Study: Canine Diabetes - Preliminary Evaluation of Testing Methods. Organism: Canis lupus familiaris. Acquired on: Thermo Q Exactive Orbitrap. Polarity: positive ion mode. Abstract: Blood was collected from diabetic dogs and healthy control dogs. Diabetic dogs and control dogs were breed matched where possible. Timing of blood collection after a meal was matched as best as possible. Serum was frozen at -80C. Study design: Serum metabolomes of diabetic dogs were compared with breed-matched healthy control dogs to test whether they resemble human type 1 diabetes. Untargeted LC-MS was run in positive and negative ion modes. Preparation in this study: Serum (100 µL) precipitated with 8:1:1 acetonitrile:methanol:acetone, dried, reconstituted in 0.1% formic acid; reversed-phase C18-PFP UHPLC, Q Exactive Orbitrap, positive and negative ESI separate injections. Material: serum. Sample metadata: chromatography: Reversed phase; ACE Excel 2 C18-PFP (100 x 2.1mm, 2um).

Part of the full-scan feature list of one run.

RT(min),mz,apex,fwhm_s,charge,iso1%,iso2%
0.78,309.1283,9.2e5,3,1,13,-
0.78,306.2124,7.6e5,1,-,-,-
0.78,164.1280,5.9e5,1,-,-,-
0.78,180.0432,4.7e5,2,-,-,-
0.78,173.0553,4.5e5,2,-,-,-
0.78,305.2173,3.4e5,1,-,-,-
0.78,75.0262,2.5e5,2,-,-,-
0.78,220.0663,9.7e5,2,-,-,-
0.78,177.0993,7.9e5,2,-,-,-
0.78,341.1480,5.2e5,2,1,9,-
0.78,90.5257,4.6e5,1,-,-,-
0.78,133.0966,3.3e5,2,-,-,-
0.78,385.1118,2.7e5,1,-,-,-
0.78,282.1177,2.3e5,2,-,-,-
0.78,217.1290,2.0e5,1,-,-,-
0.78,113.0708,9.8e5,2,-,-,-
0.78,351.1974,9.2e5,2,1,14,-
0.78,70.0650,4.9e5,2,-,-,-
0.78,281.2062,2.7e5,1,-,-,-
0.78,186.0734,2.7e5,3,-,-,-
0.78,296.0464,2.6e5,2,-,-,-
0.78,379.0950,2.3e5,2,-,-,-
0.78,395.1612,1.9e5,2,-,-,-
0.79,119.0337,9.1e5,2,-,-,-
0.79,75.0440,7.9e5,2,-,-,-
0.79,74.0232,5.7e5,1,-,-,-
0.79,201.9832,3.7e5,3,-,-,-
0.79,273.1200,3.3e5,1,-,-,-
0.79,130.0976,3.1e5,2,-,-,-
0.79,91.0389,2.1e5,2,-,-,-
0.79,139.0753,2.0e5,4,-,-,-
0.79,306.0962,2.0e5,1,-,-,-
0.79,182.9505,1.8e5,2,-,-,-
0.79,156.0358,1.7e5,1,-,-,-
0.79,177.0066,9.9e5,2,-,-,-
0.79,127.0752,4.1e5,14,-,-,-
0.79,171.1486,1.9e5,3,-,-,-
0.79,269.0535,1.7e5,1,-,-,-
0.79,106.0500,5.0e5,3,-,-,-
0.79,95.5226,4.2e5,2,-,-,-
0.79,113.0348,3.3e5,1,-,-,-
0.79,112.0280,3.3e5,1,-,-,-
0.79,163.0707,3.0e5,2,-,-,-
0.79,86.0600,2.4e5,5,-,-,-
0.79,265.9979,2.3e5,2,-,-,-
0.79,88.5206,2.1e5,2,-,-,-
0.79,372.0925,1.7e5,1,-,-,-
0.79,172.9559,2.7e5,2,-,-,-
0.79,352.2429,2.4e5,2,-,-,-
0.79,192.9789,2.3e5,2,-,-,-
0.79,122.0318,2.3e5,1,-,-,-
0.79,139.5309,2.2e5,3,-,-,-
0.79,134.0270,2.2e5,2,-,-,-
0.80,145.0260,5.6e5,1,-,-,-
0.80,113.0234,3.0e5,9,-,-,-
0.80,157.1221,2.9e5,24,-,-,-
0.80,131.9296,2.4e5,2,-,-,-
0.80,104.5280,2.2e5,1,-,-,-
0.80,289.0445,2.2e5,1,-,-,-
0.80,85.0647,1.8e5,3,-,-,-
0.80,149.9400,1.8e5,2,-,-,-
0.80,362.0428,1.8e5,1,-,-,-
0.80,84.9595,3.0e5,3,-,-,-
0.80,138.0238,2.5e5,1,-,-,-
0.80,238.9906,2.3e5,1,-,-,-
0.80,149.0341,2.2e5,2,-,-,-
0.80,203.1383,1.7e5,2,-,-,-
0.80,365.1040,1.7e5,2,-,-,-
0.80,248.9466,1.7e5,2,-,-,-
0.80,203.0146,5.7e5,2,-,-,-
0.80,178.0245,4.9e5,2,-,-,-
0.80,243.0033,4.5e5,2,-,-,-
0.80,114.0550,4.4e5,8,-,-,-
0.80,160.0478,4.0e5,2,-,-,-
0.80,148.0961,3.5e5,2,-,-,-
0.80,135.0843,2.1e5,3,-,-,-
0.80,177.1592,1.9e5,2,-,-,-
0.81,137.5265,9.2e5,2,-,-,-
0.81,113.0318,8.2e5,2,-,-,-
0.81,131.0562,5.8e5,2,-,-,-
0.81,140.0293,5.7e5,2,-,-,-
0.81,310.1122,4.0e5,2,-,-,-
0.81,257.0456,3.5e5,1,-,-,-
0.81,73.0396,3.3e5,2,-,-,-
0.81,218.1492,2.7e5,1,-,-,-
0.81,143.0702,2.6e5,4,-,-,-
0.81,227.0601,2.4e5,1,-,-,-
0.81,231.0830,2.0e5,1,-,-,-
0.81,260.0581,8.9e5,2,2,22,-
0.81,223.1908,4.6e5,2,-,-,-
0.81,99.0552,3.8e5,5,-,-,-
0.81,148.0378,3.7e5,2,-,-,-
0.81,141.0710,3.4e5,2,-,-,-
0.81,235.0915,2.8e5,2,-,-,-
0.81,317.0943,2.2e5,2,-,-,-
0.81,160.0964,1.9e5,1,-,-,-
0.81,105.1041,3.9e5,2,-,-,-
0.81,178.0890,3.6e5,2,-,-,-
0.81,147.0361,2.8e5,2,-,-,-
0.81,237.1071,2.7e5,1,-,-,-
0.81,361.0647,2.5e5,2,-,-,-
0.81,119.5156,2.4e5,2,-,-,-
0.81,113.0960,2.1e5,4,-,-,-
0.81,181.5382,1.9e5,1,-,-,-
0.82,189.0228,3.9e5,1,-,-,-
0.82,190.0420,2.7e5,2,-,-,-
0.82,173.0917,2.7e5,2,-,-,-
0.82,105.0674,2.5e5,2,-,-,-
0.82,161.0918,2.3e5,2,-,-,-
0.82,338.1545,2.1e5,2,-,-,-
0.82,225.1073,2.0e5,2,-,-,-
0.82,230.0720,1.7e5,1,-,-,-
0.82,309.0598,1.7e5,2,-,-,-
0.82,191.1020,9.3e5,3,-,-,-
0.82,206.0451,3.7e5,2,-,-,-
0.82,83.0491,3.1e5,2,-,-,-
0.82,204.0861,3.0e5,3,-,-,-
0.82,377.0374,2.5e5,2,-,-,-
0.82,271.0563,2.2e5,1,-,-,-
0.82,81.0335,1.1e6,2,-,-,-
0.82,111.0440,1.0e6,3,-,-,-
0.82,274.0680,7.2e5,1,2,40,-
0.82,152.0466,6.9e5,2,-,-,-
0.82,177.0865,5.0e5,2,-,-,-
0.82,229.0700,3.6e5,1,-,-,-
0.82,407.0707,3.4e5,1,-,-,-
0.82,214.0652,3.0e5,2,-,-,-
0.82,382.0538,2.6e5,1,-,-,-
0.82,173.0416,2.5e5,5,-,-,-
0.82,180.0684,2.2e5,2,-,-,-
0.82,419.0388,1.9e5,2,-,-,-
0.82,272.1342,1.8e5,1,-,-,-
0.82,111.0199,1.7e5,2,-,-,-
0.83,147.0650,9.7e5,5,-,-,-
0.83,192.0348,8.7e5,2,1,23,-
0.83,413.0956,6.2e5,2,1,13,-
0.83,103.0390,4.9e5,5,-,-,-
0.83,213.5671,4.2e5,2,-,-,-
0.83,111.0552,3.8e5,2,-,-,-
0.83,254.9709,2.8e5,2,-,-,-
0.83,192.0461,2.6e5,2,-,-,-
0.83,148.0426,2.5e5,2,-,-,-
0.83,136.0426,2.2e5,1,-,-,-
0.83,196.0632,2.1e5,1,-,-,-
0.83,193.0543,2.1e5,1,-,-,-
0.83,188.0912,2.0e5,1,-,-,-
0.83,383.0615,2.0e5,1,-,-,-
0.83,130.5140,1.9e5,2,-,-,-
0.83,123.0438,1.8e5,1,-,-,-
0.83,212.5477,1.8e5,1,-,-,-
0.83,264.9997,1.1e6,3,1,16,-
0.83,275.1343,6.0e5,2,-,-,-
0.83,204.5619,4.8e5,2,-,-,-
0.83,151.0276,2.8e5,3,-,-,-
0.83,243.1825,2.6e5,2,-,-,-
0.83,263.9916,2.3e5,2,-,-,-
0.83,235.0381,1.9e5,2,-,-,-
0.83,373.1067,1.8e5,1,-,-,-
0.83,328.1046,1.7e5,2,-,-,-
0.83,132.0350,4.0e5,2,-,-,-
0.83,156.0262,2.8e5,2,-,-,-
0.83,353.1004,2.2e5,2,-,-,-
0.83,166.0786,2.1e5,2,-,-,-
0.83,189.0616,1.9e5,2,-,-,-
0.84,122.5277,9.0e5,3,-,-,-
0.84,134.0444,8.2e5,2,-,-,-
0.84,143.5431,4.3e5,3,-,-,-
0.84,141.0359,3.7e5,2,-,-,-
0.84,159.0620,3.4e5,2,-,-,-
0.84,192.5358,1.9e5,1,-,-,-
0.84,204.0293,1.1e6,2,-,-,-
0.84,246.1803,3.3e5,2,-,-,-
0.84,299.1261,2.6e5,1,-,-,-
0.84,226.0553,5.2e5,4,-,-,-
0.84,133.0493,3.4e5,2,-,-,-
0.84,154.0264,2.4e5,2,-,-,-
0.84,206.0256,2.2e5,1,-,-,-
0.84,245.1238,2.1e5,1,-,-,-
0.84,205.0814,8.1e5,2,-,-,-
0.84,262.1023,2.7e5,1,-,-,-
0.85,192.5751,6.2e5,1,-,-,-
0.85,137.0801,5.2e5,2,-,-,-
0.85,119.0695,2.8e5,2,-,-,-
0.85,196.0423,2.6e5,1,-,-,-
0.85,160.0341,8.1e5,2,-,-,-
0.85,257.0732,4.0e5,2,-,-,-
0.85,211.0430,6.2e5,2,-,-,-
0.85,200.0227,6.0e5,2,-,-,-
0.85,365.1044,5.0e5,2,-,-,-
0.85,384.1432,4.8e5,1,-,-,-
0.85,227.1136,4.3e5,1,-,-,-
0.86,147.0220,1.1e6,2,-,-,-
0.86,240.1084,5.3e5,1,-,-,-
0.86,103.0500,3.8e5,4,-,-,-
0.86,206.1127,2.7e5,2,-,-,-
0.86,215.9950,2.6e5,2,-,-,-
0.86,198.0251,2.4e5,2,-,-,-
0.86,315.0856,2.4e5,1,-,-,-
0.86,258.1191,2.3e5,1,-,-,-
0.86,134.0267,9.0e5,2,-,-,-
